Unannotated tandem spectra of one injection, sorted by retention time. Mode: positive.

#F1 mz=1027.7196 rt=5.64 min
1025.6637:0.01 1027.7185:1.00

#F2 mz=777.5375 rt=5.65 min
774.5048:0.01 777.5373:1.00

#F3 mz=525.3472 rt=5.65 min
524.3224:0.01 524.8236:0.01 525.3472:1.00

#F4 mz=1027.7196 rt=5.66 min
1025.6715:0.01 1027.7191:1.00

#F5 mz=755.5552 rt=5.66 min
99.0436:0.33 115.0413:0.19 117.0562:0.09 157.0940:0.80 751.5206:0.07 751.9655:0.25 752.4890:1.00 752.9933:0.92 753.4960:0.44 753.9945:0.16

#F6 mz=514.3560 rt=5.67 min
117.0563:1.00 175.1065:0.45 233.1549:0.39 313.1853:0.36 331.1952:0.28 389.2415:0.79 429.2729:0.22 447.2867:0.48 487.3169:0.22 505.3314:0.27

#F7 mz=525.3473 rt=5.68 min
524.3300:0.01 524.8345:0.01 525.3469:1.00

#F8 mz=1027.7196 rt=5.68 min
1025.6932:0.01 1027.7181:1.00

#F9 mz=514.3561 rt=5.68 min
117.0570:1.00 175.1063:0.37 186.9702:0.26 313.1871:0.38 331.1964:0.38 389.2440:0.85 447.2878:0.55 473.3043:0.28 473.8110:0.22 505.3330:0.25

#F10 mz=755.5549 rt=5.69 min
99.0437:0.14 115.0412:0.13 157.0939:0.47 722.4625:0.23 722.9660:0.14 751.9645:0.35 752.4898:1.00 752.9936:0.76 753.4930:0.36 753.9985:0.13

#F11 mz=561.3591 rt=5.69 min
131.0381:0.02 517.3320:0.03 517.8343:0.02 518.3313:0.02 525.3471:0.94 525.8491:0.46 526.3503:0.13 526.8495:0.03 558.3515:0.02 561.3585:1.00

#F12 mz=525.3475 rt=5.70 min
524.3382:0.03 524.8389:0.01 525.3469:1.00

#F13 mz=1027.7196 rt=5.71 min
1025.7041:0.03 1027.7189:1.00

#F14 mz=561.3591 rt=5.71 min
131.0378:0.02 517.3295:0.01 525.3471:0.69 525.8500:0.36 526.3495:0.10 526.8535:0.03 558.0190:0.01 558.3527:0.01 559.3617:0.02 561.3584:1.00

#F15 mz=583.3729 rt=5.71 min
117.0211:0.01 519.2589:0.02 525.3454:0.02 525.8474:0.01 539.3439:0.01 554.3700:0.04 554.8707:0.03 555.3741:0.01 581.3746:0.01 583.3726:1.00

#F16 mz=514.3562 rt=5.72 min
117.0567:0.57 175.1070:0.31 186.9711:0.52 268.9793:0.23 313.1878:0.28 331.2005:0.47 389.2404:1.00 447.2877:0.54 473.3015:0.60 505.3293:0.36

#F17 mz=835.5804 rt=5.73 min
835.5807:1.00

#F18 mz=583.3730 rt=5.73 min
117.0208:0.02 371.1926:0.01 519.2560:0.02 525.3463:0.01 554.3687:0.07 554.8709:0.04 555.3736:0.01 558.0152:0.01 581.3751:0.01 583.3722:1.00

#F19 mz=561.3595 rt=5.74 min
131.0383:0.02 524.3389:0.03 524.8398:0.02 525.3466:0.49 525.8489:0.28 526.3499:0.11 558.0184:0.02 558.3549:0.03 559.3605:0.05 561.3591:1.00

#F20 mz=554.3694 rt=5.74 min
117.0566:0.01 525.3483:0.01 525.8516:0.01 554.3691:1.00

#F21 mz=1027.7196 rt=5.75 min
835.5750:0.01 879.6119:0.01 880.6118:0.01 1025.6080:0.01 1025.7015:0.23 1026.0846:0.01 1027.7179:1.00

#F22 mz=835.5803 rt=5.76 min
835.5804:1.00

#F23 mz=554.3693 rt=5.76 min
117.0570:0.01 554.3688:1.00

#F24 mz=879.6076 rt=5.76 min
857.5634:0.02 858.5662:0.02 877.0763:0.01 877.5755:0.01 879.6069:1.00

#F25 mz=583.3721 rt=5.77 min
519.2583:0.04 542.8185:0.01 546.3514:0.04 546.8519:0.02 554.3693:0.40 554.8696:0.19 555.3735:0.06 558.0179:0.02 581.3732:0.03 583.3723:1.00

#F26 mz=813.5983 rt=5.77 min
99.0434:0.38 115.0413:0.22 117.0566:0.15 157.0941:1.00 158.0972:0.16 175.1060:0.07 215.1419:0.14 781.5107:0.05 810.5210:0.08 811.0197:0.06

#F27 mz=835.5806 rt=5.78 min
835.5807:1.00

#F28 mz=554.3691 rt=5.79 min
552.6735:0.01 554.3690:1.00

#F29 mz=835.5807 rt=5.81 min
835.5804:1.00

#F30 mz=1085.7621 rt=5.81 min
117.0572:0.01 1083.7434:0.01 1085.7616:1.00

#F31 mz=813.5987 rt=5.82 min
99.0438:0.22 115.0403:0.13 117.0580:0.13 157.0943:1.00 158.0978:0.12 175.1066:0.13 215.1422:0.10 810.5513:0.21 811.0349:0.14 811.5355:0.08

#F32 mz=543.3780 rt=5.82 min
117.0566:1.00 175.1065:0.60 233.1552:0.35 313.1851:0.29 331.1965:0.34 389.2400:0.69 447.2865:0.67 502.3254:0.63 502.8221:0.28 505.3320:0.40

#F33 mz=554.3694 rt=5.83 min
553.3571:0.02 553.8597:0.01 554.3690:1.00

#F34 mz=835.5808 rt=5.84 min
833.5634:0.01 835.5803:1.00

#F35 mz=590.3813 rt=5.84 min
131.0382:0.02 546.3538:0.03 546.8550:0.02 553.3621:0.01 554.3691:1.00 554.8707:0.48 555.3736:0.15 555.8730:0.03 588.3798:0.03 590.3809:1.00

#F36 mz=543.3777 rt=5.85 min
117.0564:0.77 175.1076:0.51 255.1406:0.36 313.1840:0.43 331.1974:0.35 389.2411:0.98 447.2857:0.59 502.3246:0.95 502.8264:1.00 505.3313:0.51

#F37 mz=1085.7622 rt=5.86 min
1083.7501:0.04 1085.7614:1.00

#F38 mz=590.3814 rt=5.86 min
131.0382:0.02 546.3531:0.03 553.3608:0.03 553.8607:0.02 554.3690:0.78 554.8710:0.43 555.3727:0.13 555.8714:0.04 588.3839:0.04 590.3799:1.00

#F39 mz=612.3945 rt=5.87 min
117.0200:0.02 228.9643:0.01 554.3665:0.02 568.3635:0.01 576.3844:0.01 583.3905:0.05 583.8934:0.04 584.3942:0.01 610.3934:0.01 612.3945:1.00

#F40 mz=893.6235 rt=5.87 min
893.6229:1.00

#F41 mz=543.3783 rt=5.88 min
117.0570:0.37 175.1081:0.21 228.9614:0.17 313.1862:0.25 389.2438:0.35 447.2845:0.41 458.2986:0.26 502.3253:1.00 502.8277:0.61 503.3279:0.19

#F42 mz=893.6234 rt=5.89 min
893.6229:1.00

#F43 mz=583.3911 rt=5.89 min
117.0567:0.01 554.3678:0.02 554.8697:0.01 583.3909:1.00

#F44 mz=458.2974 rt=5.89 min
437.2699:0.01 437.7699:0.01 458.2973:1.00

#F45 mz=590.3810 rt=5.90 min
131.0380:0.03 553.3640:0.10 553.8643:0.06 554.3690:0.54 554.8710:0.29 555.3716:0.11 587.0344:0.04 587.3651:0.04 588.3829:0.14 590.3804:1.00

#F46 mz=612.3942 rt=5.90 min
117.0198:0.02 228.9626:0.02 575.3754:0.04 575.8743:0.03 583.3907:0.39 583.8940:0.17 584.3925:0.06 586.6949:0.02 610.3956:0.04 612.3950:1.00

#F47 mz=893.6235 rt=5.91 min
893.6230:1.00

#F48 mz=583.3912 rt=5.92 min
582.3662:0.03 582.8669:0.01 583.3907:1.00

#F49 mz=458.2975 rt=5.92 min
437.2744:0.01 437.7746:0.01 458.2968:1.00

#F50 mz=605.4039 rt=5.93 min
575.3749:0.04 575.8720:0.01 583.3890:0.01 594.3809:0.11 594.8837:0.04 595.3821:0.02 601.8745:0.04 602.3737:0.03 603.4053:0.01 605.4043:1.00

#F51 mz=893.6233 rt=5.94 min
893.6234:1.00

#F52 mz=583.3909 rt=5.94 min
582.3706:0.01 582.8699:0.01 583.3909:1.00

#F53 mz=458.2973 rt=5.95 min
437.2721:0.01 458.2972:1.00

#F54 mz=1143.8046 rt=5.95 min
1141.7632:0.01 1143.8036:1.00

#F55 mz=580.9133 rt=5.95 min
117.0573:1.00 175.1073:0.92 233.1559:0.39 313.1845:0.42 331.1956:0.34 389.2440:0.59 447.2861:0.39 505.3303:0.34 549.3295:0.32 554.3746:0.29

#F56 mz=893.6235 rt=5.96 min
893.6229:1.00

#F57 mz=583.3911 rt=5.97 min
582.3790:0.02 582.8810:0.01 583.3909:1.00

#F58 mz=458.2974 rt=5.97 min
437.2718:0.02 437.7729:0.01 458.2975:1.00

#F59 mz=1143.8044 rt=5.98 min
1141.7847:0.01 1143.8022:1.00

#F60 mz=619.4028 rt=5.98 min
477.9847:0.06 540.0030:0.17 558.0150:0.05 575.3755:0.04 583.3901:1.00 583.8926:0.55 584.3946:0.17 584.8973:0.04 617.4034:0.03 619.4025:0.93

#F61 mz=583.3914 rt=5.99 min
582.3816:0.03 582.8864:0.01 583.3911:1.00

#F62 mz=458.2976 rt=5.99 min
437.2717:0.01 437.7736:0.01 458.2972:1.00

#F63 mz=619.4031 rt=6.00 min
475.9874:0.03 477.9858:0.07 540.0030:0.22 558.0125:0.06 583.3910:0.95 583.8921:0.54 584.3939:0.17 584.8953:0.05 617.4043:0.07 619.4024:1.00

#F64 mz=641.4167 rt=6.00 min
117.0205:0.01 583.3911:0.02 583.8920:0.01 597.3873:0.02 597.8911:0.01 605.4012:0.02 612.4120:0.08 612.9149:0.03 639.4149:0.02 641.4157:1.00

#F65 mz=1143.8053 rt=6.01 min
117.0565:0.01 1141.7872:0.04 1143.8035:1.00

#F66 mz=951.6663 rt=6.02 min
893.6135:0.01 951.6655:1.00

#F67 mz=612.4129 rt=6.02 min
117.0563:0.01 228.9621:0.01 575.3726:0.01 582.3802:0.01 583.3905:0.06 583.8926:0.03 584.3923:0.01 610.7082:0.01 612.4126:1.00

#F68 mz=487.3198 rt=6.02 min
186.9696:0.01 466.2967:0.01 466.7962:0.01 487.3192:1.00

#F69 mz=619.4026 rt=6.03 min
477.9844:0.11 540.0043:0.32 558.0120:0.11 582.3827:0.09 582.8854:0.06 583.3906:0.69 583.8933:0.37 584.3925:0.12 617.4057:0.15 619.4021:1.00

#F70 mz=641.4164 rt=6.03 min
117.0196:0.02 583.3905:0.02 600.3594:0.02 604.3970:0.04 604.8950:0.03 612.4131:0.37 612.9139:0.19 613.4165:0.06 639.4158:0.04 641.4152:1.00

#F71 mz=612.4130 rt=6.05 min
117.0575:0.01 583.3915:0.01 612.4123:1.00

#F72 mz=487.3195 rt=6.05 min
466.2941:0.01 466.7986:0.01 487.3191:1.00

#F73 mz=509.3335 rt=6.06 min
157.0940:0.01 488.3133:0.02 498.3115:0.01 498.8178:0.01 509.3334:1.00

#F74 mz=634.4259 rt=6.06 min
487.3218:0.02 604.3964:0.03 604.8987:0.01 623.4044:0.07 623.9043:0.04 624.4101:0.02 630.8934:0.03 631.0726:0.03 631.4040:0.04 634.4258:1.00

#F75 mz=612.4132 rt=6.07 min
611.3919:0.01 611.8962:0.01 612.4130:1.00

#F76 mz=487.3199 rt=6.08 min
466.2956:0.01 466.7962:0.01 487.3192:1.00

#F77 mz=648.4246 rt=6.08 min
604.3961:0.03 604.8988:0.02 612.4124:1.00 612.9144:0.59 613.4159:0.18 613.9183:0.05 645.4083:0.02 645.7509:0.03 646.4277:0.02 648.4236:0.78

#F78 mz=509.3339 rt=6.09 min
157.0939:0.01 184.8618:0.01 295.1329:0.01 487.3189:0.01 488.3071:0.02 488.8074:0.01 498.3138:0.01 509.3342:1.00

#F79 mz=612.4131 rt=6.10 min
611.3992:0.01 611.9031:0.01 612.4131:1.00

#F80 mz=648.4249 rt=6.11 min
604.3965:0.04 604.9011:0.03 612.4128:1.00 612.9142:0.58 613.4164:0.20 613.9183:0.04 645.4125:0.02 646.4246:0.04 646.7121:0.02 648.4244:0.83

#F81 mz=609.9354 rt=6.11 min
117.0571:1.00 175.1062:0.70 233.1545:0.30 389.2428:0.43 447.2875:0.42 487.3198:0.48 505.3295:0.45 563.3740:0.26 582.3839:0.31 606.7162:0.29

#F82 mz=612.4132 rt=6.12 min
611.4053:0.02 611.9074:0.01 612.4126:1.00

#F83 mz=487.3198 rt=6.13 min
466.2944:0.01 466.7971:0.01 487.3191:1.00

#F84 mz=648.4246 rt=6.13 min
604.3962:0.03 611.4034:0.03 611.9067:0.02 612.4126:1.00 612.9137:0.58 613.4161:0.18 613.9168:0.04 645.7451:0.02 646.4279:0.08 648.4239:0.83

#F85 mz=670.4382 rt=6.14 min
117.0212:0.02 487.3181:0.01 612.4122:0.03 612.9142:0.02 626.9133:0.01 641.4353:0.09 641.9369:0.06 642.4402:0.02 668.4383:0.02 670.4375:1.00

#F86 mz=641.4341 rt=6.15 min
175.1060:0.01 604.3972:0.02 604.8970:0.01 605.3970:0.01 611.4059:0.01 612.4133:0.15 612.9143:0.08 613.4187:0.03 613.9154:0.01 641.4343:1.00

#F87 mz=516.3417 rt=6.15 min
487.3201:0.01 487.8185:0.01 495.3170:0.02 495.8197:0.01 516.3409:1.00

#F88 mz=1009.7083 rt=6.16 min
157.0933:0.01 951.6626:0.01 952.6631:0.01 1009.7079:1.00

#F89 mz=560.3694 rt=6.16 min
301.1977:0.02 487.3173:0.03 516.3407:0.27 516.8422:0.22 517.3439:0.07 517.8476:0.01 539.3456:0.01 557.3490:0.03 557.6937:0.03 560.3689:1.00

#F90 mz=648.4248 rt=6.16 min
604.3961:0.03 604.8976:0.03 611.4043:0.16 611.9044:0.07 612.4120:1.00 612.9145:0.63 613.4160:0.22 613.9195:0.05 646.4252:0.15 648.4252:0.93

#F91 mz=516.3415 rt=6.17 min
495.3184:0.02 495.8196:0.01 516.3415:1.00

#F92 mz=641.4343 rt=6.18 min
117.0567:0.01 611.4043:0.01 612.4108:0.02 612.9120:0.01 641.4341:1.00

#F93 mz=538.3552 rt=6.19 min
157.0931:0.01 516.3399:0.01 517.3339:0.02 517.8332:0.01 527.3338:0.01 538.3556:1.00

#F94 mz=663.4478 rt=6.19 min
633.4175:0.03 633.9202:0.02 634.4239:0.01 652.4258:0.05 652.9294:0.02 659.9175:0.04 660.4183:0.03 660.9180:0.01 661.4404:0.02 663.4477:1.00

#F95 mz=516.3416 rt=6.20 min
495.3169:0.01 495.8196:0.01 516.3412:1.00

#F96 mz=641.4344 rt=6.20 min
640.4136:0.01 640.9225:0.01 641.4345:1.00

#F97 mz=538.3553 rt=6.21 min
157.0969:0.01 282.2631:0.01 497.2780:0.01 516.3427:0.02 517.3347:0.02 517.8334:0.01 527.3305:0.03 527.8326:0.01 528.3372:0.01 538.3547:1.00

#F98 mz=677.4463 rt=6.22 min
131.0386:0.02 633.4204:0.04 633.9178:0.02 641.4345:1.00 641.9356:0.64 642.4372:0.22 642.9401:0.06 643.4380:0.02 675.4446:0.04 677.4456:0.90

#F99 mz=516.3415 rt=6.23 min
495.3175:0.02 495.8199:0.01 516.3414:1.00

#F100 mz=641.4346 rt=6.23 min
117.0568:0.01 641.4343:1.00

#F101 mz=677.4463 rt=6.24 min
633.4183:0.04 633.9189:0.02 640.4257:0.02 641.4340:1.00 641.9357:0.62 642.4366:0.20 642.9398:0.06 674.4295:0.03 675.4465:0.06 677.4456:0.82

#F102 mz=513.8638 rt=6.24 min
99.0427:0.08 157.0943:0.26 186.9713:0.04 215.1431:0.05 371.2308:0.09 411.2630:0.04 429.2699:0.07 495.3175:1.00 495.8185:0.39 496.3212:0.07

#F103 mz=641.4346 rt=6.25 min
117.0566:0.01 641.4341:1.00

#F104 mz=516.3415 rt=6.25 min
157.0941:0.01 495.3178:0.01 495.8197:0.01 516.3410:1.00

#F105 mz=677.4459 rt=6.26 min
633.4181:0.04 633.9165:0.02 640.4277:0.04 641.4341:1.00 641.9355:0.63 642.4373:0.21 642.9377:0.05 674.4246:0.03 675.4482:0.09 677.4453:0.73

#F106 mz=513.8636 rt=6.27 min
99.0438:0.07 157.0934:0.20 186.9700:0.10 215.1446:0.04 353.2183:0.04 371.2277:0.07 429.2767:0.07 495.3174:1.00 495.8198:0.36 496.3205:0.14

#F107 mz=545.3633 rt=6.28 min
157.0940:0.01 228.9623:0.01 516.3394:0.05 516.8423:0.02 517.3472:0.01 524.3379:0.01 524.8398:0.01 545.3629:1.00

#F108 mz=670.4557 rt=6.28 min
117.0564:0.01 175.1076:0.01 633.4176:0.01 633.9200:0.01 640.4279:0.01 640.9276:0.01 641.4344:0.12 641.9343:0.07 642.4365:0.02 670.4551:1.00

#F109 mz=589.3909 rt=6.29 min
516.3430:0.08 516.8425:0.05 517.3446:0.02 545.3629:0.30 545.8646:0.22 546.3654:0.09 546.8702:0.03 586.0375:0.03 586.3663:0.04 589.3906:1.00

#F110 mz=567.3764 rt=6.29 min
157.0952:0.01 545.3666:0.01 546.3502:0.01 546.8567:0.01 547.3538:0.01 556.3580:0.02 556.8561:0.01 567.3769:1.00

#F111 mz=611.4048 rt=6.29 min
228.9623:0.02 545.3621:0.10 545.8654:0.07 546.3701:0.02 567.3770:0.18 567.8796:0.14 568.3785:0.05 568.8842:0.02 590.3834:0.02 611.4039:1.00

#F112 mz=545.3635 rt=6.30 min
157.0941:0.01 524.3408:0.01 524.8408:0.01 545.3632:1.00

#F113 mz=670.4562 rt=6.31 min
117.0568:0.01 640.4236:0.01 641.4352:0.02 641.9349:0.01 670.4559:1.00

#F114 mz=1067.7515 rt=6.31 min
1067.7499:1.00

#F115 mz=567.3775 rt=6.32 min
157.0935:0.01 545.3636:0.01 546.3539:0.02 546.8562:0.01 556.3553:0.02 556.8552:0.01 567.3767:1.00

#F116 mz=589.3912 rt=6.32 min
545.3633:1.00 545.8652:0.71 546.3667:0.29 546.8676:0.07 586.0370:0.05 586.3729:0.07 586.7104:0.04 587.0441:0.02 587.5469:0.02 589.3909:0.75

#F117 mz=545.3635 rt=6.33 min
157.0943:0.01 524.3402:0.01 524.8414:0.01 545.3632:1.00

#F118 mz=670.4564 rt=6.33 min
117.0570:0.01 670.4561:1.00

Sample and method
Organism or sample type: Paenibacillus
Mass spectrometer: impact HD
Study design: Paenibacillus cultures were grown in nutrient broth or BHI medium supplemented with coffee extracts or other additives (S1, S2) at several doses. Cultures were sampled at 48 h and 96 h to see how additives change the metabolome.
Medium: Nutrient Broth
Material: bacterial culture extract
Treatment: no additive
Time: 96 h
Dataset: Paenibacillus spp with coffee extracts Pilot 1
